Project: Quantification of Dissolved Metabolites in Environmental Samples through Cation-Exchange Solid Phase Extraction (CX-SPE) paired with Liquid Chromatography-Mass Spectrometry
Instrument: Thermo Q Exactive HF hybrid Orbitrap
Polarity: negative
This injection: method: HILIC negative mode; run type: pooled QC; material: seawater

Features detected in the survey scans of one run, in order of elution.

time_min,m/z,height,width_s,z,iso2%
13.55,89.023,7.8e4,49,-,-
13.55,212.133,5.1e4,49,-,-
13.55,188.094,4.9e4,15,-,-
13.55,153.030,4.3e4,17,-,-
13.55,148.062,3.9e4,19,-,-
13.55,115.014,3.8e4,32,-,-
13.57,61.017,5.2e4,10,-,-
13.57,228.982,3.8e4,23,-,-
13.58,294.904,3.0e5,144,-,-
13.58,181.014,6.2e4,25,-,-
13.60,166.957,1.9e5,209,-,-
13.66,61.017,1.1e5,28,-,-
13.68,122.035,3.1e5,9,-,-
13.73,204.913,1.0e5,147,-,-
13.73,152.986,7.3e4,17,-,-
13.77,139.006,1.1e5,24,-,-
13.78,125.899,8.2e4,65,-,-
13.78,118.951,4.6e4,33,-,-
13.80,298.914,4.0e4,60,-,-
13.82,122.035,2.6e5,5,-,-
13.82,197.083,3.7e4,17,-,-
13.83,215.002,4.1e4,12,-,-
13.85,565.049,3.7e4,10,-,-
13.88,281.052,7.8e4,15,-,-
13.88,227.506,3.7e4,48,-,-
13.88,96.987,3.7e4,14,-,-
13.90,61.027,5.8e4,8,-,-
13.93,141.066,4.0e4,51,-,-
13.93,143.071,3.6e4,110,-,-
13.97,155.988,3.9e4,10,-,-
13.97,138.978,3.6e4,10,-,-
14.00,200.986,1.8e5,16,-,-
14.02,212.020,4.5e4,7,-,-
14.03,96.987,3.7e4,26,-,-
14.05,320.896,4.4e4,88,-,-
14.05,219.089,4.0e4,44,-,-
14.10,61.017,1.2e5,11,-,-
14.10,145.983,5.4e4,17,-,-
14.10,182.931,3.6e4,87,-,-
14.11,108.056,1.2e5,46,-,-
